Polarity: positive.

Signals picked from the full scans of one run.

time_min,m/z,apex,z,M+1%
2.61,776.892,3.0e3,3,101
2.61,950.093,3.0e3,-,-
2.61,621.445,3.1e4,-,-
2.61,993.703,2.8e4,1,6
2.61,709.651,2.6e4,1,41
2.61,621.573,2.6e4,-,-
2.61,621.195,2.5e4,2,59
2.61,710.504,2.4e4,-,-
2.61,993.905,1.9e4,-,-
2.61,827.754,1.9e4,-,-
2.61,828.755,1.6e4,-,-
2.61,448.188,1.5e4,3,62
2.61,834.416,1.4e4,-,-
2.61,994.104,1.2e4,-,-
2.61,834.243,1.1e4,3,134
2.61,679.211,1.0e4,-,-
2.61,715.357,8.1e3,-,-
2.61,715.498,8.0e3,-,-
2.61,621.819,7.9e3,-,-
2.61,679.353,7.5e3,-,-
2.61,670.921,7.3e3,-,-
2.61,578.178,6.8e3,2,63
2.61,671.062,6.4e3,-,-
2.61,715.642,6.4e3,-,-
2.61,782.572,6.0e3,-,-
2.61,782.403,4.8e3,3,122
2.61,694.929,4.7e3,-,-
2.61,621.949,4.4e3,-,-
2.61,587.183,4.4e3,-,-
2.61,834.079,4.0e3,-,-
2.61,642.480,3.8e3,-,-
2.61,594.562,3.7e3,-,-
2.61,642.337,3.6e3,-,-
2.61,642.623,3.6e3,-,-
2.61,831.747,3.5e3,3,79
2.61,835.080,3.5e3,-,-
2.61,695.216,3.5e3,-,-
2.61,998.296,3.4e3,-,-
2.61,695.359,3.0e3,-,-
2.62,207.148,1.8e4,1,12
2.62,671.777,6.4e3,2,65
2.62,670.776,4.9e3,-,-
2.62,460.837,3.6e3,3,63
2.62,229.133,3.4e3,-,-
2.62,663.794,3.3e3,2,70
2.62,998.102,3.0e3,-,-
2.62,749.223,3.0e3,3,119
2.63,442.589,3.9e3,3,74
2.63,520.307,3.7e3,-,-
2.63,520.504,3.6e3,-,-
2.63,456.844,7.6e3,-,-
2.63,456.646,6.4e3,-,-
2.63,457.048,5.6e3,-,-
2.63,574.694,4.7e3,-,-
2.63,285.207,4.6e3,-,-
2.63,574.294,4.4e3,-,-
2.63,177.138,3.2e3,-,-
2.64,456.850,6.9e3,-,-
2.64,570.808,5.3e3,2,45
2.64,570.555,5.0e3,2,79
2.64,574.494,4.7e3,-,-
2.64,948.088,3.0e3,-,-
2.64,677.494,6.5e3,-,-
2.64,677.638,5.9e3,-,-
2.64,677.351,5.7e3,-,-
2.64,677.781,5.4e3,-,-
2.64,790.241,5.3e3,2,55
2.64,593.060,4.9e3,-,-
2.64,592.937,4.9e3,-,-
2.64,790.074,4.6e3,3,104
2.64,593.186,4.1e3,-,-
2.64,592.811,3.8e3,2,66
2.64,790.578,3.7e3,-,-
2.65,246.170,3.1e3,-,-
2.65,494.774,5.3e3,-,-
2.66,371.226,2.0e4,1,16
2.66,409.182,5.1e3,-,-
2.66,458.256,4.1e3,2,50
2.67,593.907,1.5e4,-,-
2.67,594.107,1.2e4,-,-
2.67,593.707,8.5e3,1,22
2.67,594.309,7.4e3,-,-
2.67,495.088,4.4e3,3,53
2.67,594.510,4.1e3,-,-
2.67,742.132,6.7e3,2,51
2.67,741.876,4.0e3,2,132
2.68,706.083,9.1e3,-,-
2.68,239.966,8.3e3,-,-
2.68,706.229,6.7e3,-,-
2.68,706.366,6.3e3,-,-
2.68,705.940,5.6e3,-,-
2.68,823.596,5.4e3,-,-
2.68,617.946,5.1e3,-,-
2.68,618.078,5.1e3,-,-
2.68,823.426,4.1e3,3,133
2.68,823.930,4.0e3,-,-
2.68,618.199,3.4e3,-,-
2.68,667.345,3.2e3,-,-
2.68,699.354,5.0e3,2,46
2.68,617.824,3.8e3,-,-
2.68,667.089,3.5e3,2,54
2.68,699.103,3.2e3,2,117
2.68,706.516,3.1e3,-,-
2.69,231.907,4.5e3,-,-
2.69,387.157,4.1e3,-,-
2.69,215.125,1.2e4,-,-
2.69,543.615,1.2e4,3,82
2.69,272.183,1.2e4,-,-
2.69,605.310,5.7e3,2,55
2.69,627.289,3.9e3,2,65
2.69,450.499,3.6e3,-,-
2.69,336.194,3.5e3,-,-
2.70,617.361,1.3e4,1,26
2.70,147.091,1.1e4,-,-
2.70,282.907,3.3e3,-,-
2.70,450.251,3.1e3,2,62
2.70,450.504,3.3e3,-,-
2.70,407.187,3.2e3,-,-
2.71,758.970,3.1e4,1,6
2.71,759.171,2.6e4,-,-
2.71,758.774,2.4e4,1,16
2.71,777.883,2.4e4,2,49
2.71,948.462,1.9e4,1,10
2.71,759.373,1.6e4,-,-
2.71,777.633,1.4e4,2,139
2.71,758.571,1.1e4,1,71
2.71,948.957,9.3e3,-,-
2.71,947.959,5.7e3,-,-
2.71,766.360,4.8e3,1,22
2.71,330.203,4.1e3,-,-
2.71,957.945,3.9e3,2,60
2.71,787.370,3.8e3,2,53
2.71,793.380,3.3e3,-,-
2.71,441.230,3.2e3,-,-
2.71,830.394,3.0e3,-,-
2.71,948.210,1.6e4,2,97
2.71,766.561,5.6e3,-,-
2.71,766.760,4.7e3,-,-
2.71,437.865,4.0e3,3,69
2.71,957.697,3.2e3,2,99
2.72,749.374,6.6e3,2,50
2.72,749.624,5.7e3,-,-
2.72,583.698,3.1e3,-,-
2.73,640.326,5.5e3,2,64
2.73,516.307,5.3e3,2,63
2.73,511.758,3.4e3,-,-
2.73,491.933,3.7e3,3,76
2.73,578.802,3.4e3,2,70
2.74,231.907,4.5e3,-,-
2.74,487.725,4.4e3,2,51
2.74,506.270,3.1e3,2,51
2.75,478.237,2.6e4,2,58
2.75,478.487,2.4e4,-,-
2.75,637.312,1.3e4,3,91
2.75,478.990,6.6e3,-,-
2.75,487.973,4.5e3,-,-
2.75,413.881,3.3e3,3,70
2.75,538.782,1.3e4,2,32
2.75,415.253,1.2e4,-,-
2.75,538.530,1.0e4,2,88
2.75,453.206,3.9e3,-,-
2.75,431.229,3.8e3,-,-
2.75,431.027,3.5e3,-,-
2.76,300.198,1.3e4,2,36
2.76,298.043,3.1e3,-,-
2.76,343.539,9.3e3,3,57
2.76,514.802,4.0e3,2,63
2.76,360.236,3.8e3,-,-
2.77,343.128,1.5e4,1,14
2.77,525.865,3.5e3,-,-
2.78,257.979,8.4e3,-,-
2.78,492.449,4.6e3,-,-
2.78,615.310,3.4e3,2,94
2.78,282.903,3.0e3,-,-
2.78,456.485,3.0e3,-,-
2.78,397.225,1.1e4,2,43
2.78,492.648,6.2e3,-,-
2.78,492.849,4.2e3,-,-
2.78,215.092,4.2e3,-,-
2.78,456.238,3.0e3,-,-
2.79,248.223,1.3e4,-,-
2.79,442.927,6.3e3,-,-
2.79,615.558,4.4e3,-,-
2.79,663.886,3.1e3,-,-
2.79,495.767,3.0e3,2,57
2.79,441.787,6.1e3,2,56
2.79,442.923,5.1e3,-,-
2.79,882.565,4.9e3,1,52
2.80,481.497,3.6e3,2,56
2.80,555.364,3.8e3,-,-
2.80,481.744,3.0e3,-,-
2.81,443.268,8.2e3,1,14
2.81,609.293,5.7e3,1,37
2.81,305.151,4.0e3,2,40
2.81,462.257,3.1e3,-,-
2.82,271.920,3.2e3,-,-
2.82,695.038,3.6e3,3,120
2.82,344.874,3.2e3,-,-
2.83,521.781,3.7e3,2,69
2.83,459.280,5.4e3,1,20
